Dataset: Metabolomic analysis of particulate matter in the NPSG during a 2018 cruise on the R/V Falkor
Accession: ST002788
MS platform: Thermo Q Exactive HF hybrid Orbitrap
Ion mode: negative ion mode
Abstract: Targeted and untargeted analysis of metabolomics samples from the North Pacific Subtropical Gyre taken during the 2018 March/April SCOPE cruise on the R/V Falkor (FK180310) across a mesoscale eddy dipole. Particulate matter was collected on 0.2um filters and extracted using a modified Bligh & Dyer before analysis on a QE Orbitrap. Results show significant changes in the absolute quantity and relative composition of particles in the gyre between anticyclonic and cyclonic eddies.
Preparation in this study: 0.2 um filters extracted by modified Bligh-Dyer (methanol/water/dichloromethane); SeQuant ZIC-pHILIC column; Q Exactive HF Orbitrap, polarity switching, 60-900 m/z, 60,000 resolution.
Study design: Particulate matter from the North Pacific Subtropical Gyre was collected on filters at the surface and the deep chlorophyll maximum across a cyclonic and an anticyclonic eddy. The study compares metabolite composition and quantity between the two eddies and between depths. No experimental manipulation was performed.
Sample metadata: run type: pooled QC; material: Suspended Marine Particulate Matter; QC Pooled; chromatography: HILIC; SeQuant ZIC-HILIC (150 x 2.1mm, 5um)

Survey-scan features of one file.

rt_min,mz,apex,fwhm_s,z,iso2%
9.76,463.988,4.3e4,7,-,-
9.77,150.066,3.9e4,7,-,-
9.79,836.009,5.8e4,10,-,-
9.79,622.998,3.3e4,10,-,-
9.79,836.676,3.1e4,7,-,-
9.79,146.071,2.9e4,6,-,-
9.80,140.975,4.4e5,13,-,-
9.80,89.968,2.7e5,17,-,-
9.80,123.948,9.3e4,19,-,-
9.80,263.114,8.0e4,36,-,-
9.80,301.983,7.9e4,22,-,-
9.80,106.922,6.4e4,16,-,-
9.80,124.051,5.9e4,8,-,-
9.80,299.986,4.1e4,16,-,-
9.80,515.992,4.0e4,10,-,-
9.80,198.078,3.8e4,7,-,-
9.80,96.008,2.6e4,7,-,-
9.82,148.863,2.7e5,41,-,-
9.82,193.979,2.6e5,19,-,-
9.82,123.901,2.0e5,9,-,-
9.82,197.973,1.9e5,13,-,-
9.82,144.969,1.4e5,18,-,-
9.82,125.945,1.1e5,14,-,-
9.82,108.919,7.0e4,7,-,-
9.82,354.986,6.6e4,14,-,-
9.82,330.482,6.2e4,11,-,-
9.82,329.483,6.2e4,18,-,-
9.82,328.484,5.6e4,11,-,-
9.82,128.814,3.3e4,7,-,-
9.83,142.972,3.8e5,16,-,-
9.83,87.971,3.8e5,18,-,-
9.83,74.939,3.5e5,20,-,-
9.83,195.976,3.3e5,18,-,-
9.83,250.976,6.6e4,21,-,-
9.83,112.998,5.8e4,42,-,-
9.83,135.029,5.5e4,13,-,-
9.83,91.966,4.8e4,14,-,-
9.83,355.985,4.8e4,9,-,-
9.83,464.987,4.6e4,13,-,-
9.83,127.942,4.5e4,14,-,-
9.85,61.001,2.1e5,10,-,-
9.85,112.984,7.7e4,36,-,-
9.85,130.916,6.0e4,35,-,-
9.85,128.918,5.0e4,18,-,-
9.85,130.967,3.1e4,8,-,-
9.85,132.857,2.5e4,5,-,-
9.87,69.008,5.3e4,8,-,-
9.88,125.035,4.7e4,21,-,-
9.88,245.043,4.6e4,17,-,-
9.90,96.921,1.9e5,52,-,-
9.90,130.861,5.2e4,44,-,-
9.90,130.809,3.4e4,10,-,-
9.93,115.920,7.5e4,22,-,-
9.93,150.860,4.0e4,27,-,-
9.93,194.803,4.0e4,23,-,-
9.96,160.841,7.0e4,19,-,-
9.96,261.098,4.2e4,10,-,-
9.97,159.905,2.2e5,60,-,-
9.97,252.942,1.6e5,55,-,-
9.97,116.917,9.5e4,51,-,-
9.97,63.991,9.1e4,24,-,-
9.97,184.007,7.8e4,45,-,-
9.97,167.012,4.6e4,14,-,-
9.99,126.903,3.9e5,57,-,-
9.99,605.541,4.4e4,45,-,-
9.99,128.515,4.1e4,30,-,-
10.01,198.954,4.0e5,58,-,-
10.01,173.081,1.0e5,53,-,-
10.02,130.504,5.1e4,34,-,-
10.02,129.268,4.3e4,23,-,-
10.02,238.792,4.2e4,6,-,-
10.02,150.066,3.9e4,7,-,-
10.02,253.942,3.1e4,8,-,-
10.04,60.870,1.9e5,10,-,-
10.05,329.923,8.8e4,8,-,-
10.05,331.919,7.1e4,12,-,-
10.07,216.856,1.6e5,10,-,-
10.07,172.910,1.5e5,13,-,-
10.07,311.912,9.2e4,14,-,-
10.07,251.945,4.9e4,13,-,-
10.08,312.909,3.7e5,13,1,45
10.08,319.736,1.3e5,6,-,-
10.08,60.956,9.1e4,9,-,-
10.08,234.931,7.9e4,13,-,-
10.08,215.860,7.0e4,6,-,-
10.08,240.789,6.7e4,10,-,-
10.08,170.881,4.5e4,9,-,-
10.10,113.923,3.7e5,53,-,-
10.10,130.040,2.4e5,6,-,-
10.10,136.880,1.9e5,28,-,-
10.10,284.768,1.2e5,7,-,-
10.10,110.933,1.1e5,9,-,-
10.10,286.765,6.4e4,7,-,-
10.10,230.903,4.4e4,10,-,-
10.11,320.732,4.4e5,6,1,76
10.11,318.735,3.5e5,6,-,-
10.11,212.862,2.2e5,13,-,-
10.11,316.738,1.3e5,5,-,-
10.11,282.771,1.3e5,8,-,-
10.11,332.916,1.3e5,14,-,-
10.11,324.727,1.3e5,6,-,-
10.11,213.862,8.9e4,7,-,-
10.11,192.874,8.2e4,8,-,-
10.11,280.774,8.0e4,5,-,-
10.11,162.838,6.6e4,37,-,-
10.11,283.772,4.5e4,7,-,-
10.13,204.848,5.0e5,6,-,-
10.13,186.882,4.8e5,13,-,-
10.13,170.913,4.3e5,15,-,-
10.13,168.916,4.1e5,15,-,-
10.13,214.859,2.8e5,12,-,-
10.13,108.936,2.5e5,13,-,-
10.13,210.840,1.9e5,6,-,-
10.13,187.883,1.4e5,16,-,-
10.13,205.849,1.3e5,6,-,-
10.13,171.914,1.1e5,8,-,-
10.13,98.973,8.9e4,21,-,-
10.13,246.870,6.3e4,7,-,-
10.14,169.917,1.2e5,13,-,-
10.14,97.972,1.1e5,23,-,-
10.16,60.983,4.6e5,8,-,-
10.16,226.907,1.3e5,6,-,-
10.16,208.940,1.1e5,7,-,-
10.16,184.894,9.6e4,10,-,-
10.16,128.034,3.9e4,9,-,-
10.17,150.950,4.7e5,9,-,-
10.17,60.869,2.7e5,6,-,-
10.17,152.947,2.6e5,10,-,-
10.17,96.953,1.2e5,14,-,-
10.17,197.807,1.0e5,6,-,-
10.17,74.961,7.7e4,16,-,-
10.17,166.927,6.4e4,11,-,-
10.17,97.065,5.5e4,9,-,-
10.19,169.833,2.6e5,5,-,-
10.19,148.961,1.5e5,4,-,-
10.19,151.950,1.3e5,6,-,-
10.19,210.938,9.2e4,6,-,-
10.19,138.859,6.8e4,18,-,-
10.21,92.024,3.3e5,4,-,-
10.21,136.862,3.1e5,22,-,-
10.21,167.836,2.5e5,5,-,-
10.21,159.066,2.4e5,65,-,-
10.21,170.832,2.1e5,7,-,-
10.21,68.013,1.9e5,6,-,-
10.21,171.831,1.7e5,6,-,-
10.21,227.307,1.5e5,12,-,-
10.21,168.836,1.3e5,5,-,-
10.21,186.078,1.2e5,10,-,-
10.21,144.056,1.1e5,7,-,-
10.21,147.067,1.1e5,5,-,-
10.21,172.062,9.0e4,9,-,-
10.22,80.916,3.1e5,71,-,-
10.22,131.035,2.3e5,7,-,-
10.22,219.087,1.8e5,39,-,-
10.22,61.026,1.7e5,10,-,-
10.22,75.008,1.5e5,48,-,-
10.22,277.130,1.4e5,5,-,-
10.22,107.024,1.3e5,5,-,-
10.22,263.114,6.7e4,6,-,-
10.24,155.058,1.7e5,8,-,-
10.25,61.036,2.1e5,58,-,-
10.25,61.037,1.2e5,8,-,-
10.25,151.039,6.3e4,8,-,-
10.27,115.003,2.9e5,16,-,-
10.27,127.896,1.3e5,30,-,-
10.27,71.013,1.1e5,13,-,-
10.28,60.967,2.7e5,16,-,-
10.28,60.957,2.4e5,12,-,-
10.28,350.867,1.2e5,8,-,-
10.28,201.077,1.1e5,35,-,-
10.28,233.103,1.0e5,21,-,-
10.28,88.039,9.2e4,7,-,-
10.30,61.017,2.1e5,8,-,-
10.30,84.008,1.2e5,23,-,-
10.31,148.961,4.3e5,211,-,-
10.31,143.070,1.8e5,58,-,-
10.31,61.009,1.7e5,12,-,-
10.31,60.974,1.5e5,13,-,-
10.31,135.982,1.2e5,54,-,-
10.31,231.087,1.1e5,16,-,-
10.31,91.058,9.8e4,8,-,-
10.31,117.091,6.9e4,16,-,-
10.33,61.002,4.5e5,5,-,-
10.33,115.075,3.5e5,27,-,-
10.33,61.010,1.1e5,6,-,-
10.33,213.073,9.5e4,18,-,-
10.33,193.973,7.2e4,12,-,-
10.34,61.027,2.3e5,23,-,-
10.36,125.899,2.5e5,28,-,-
10.36,199.170,1.3e5,20,-,-
10.37,86.024,1.7e5,36,-,-
10.39,155.999,2.9e5,70,-,-
10.39,147.067,1.4e5,14,-,-
10.39,187.097,8.6e4,10,-,-
10.39,255.923,7.0e4,6,-,-
10.40,129.055,1.7e5,21,-,-
10.40,61.009,1.7e5,16,-,-
10.40,249.970,1.5e5,122,-,-
10.40,189.077,1.5e5,7,-,-
10.42,60.870,5.6e5,16,-,-
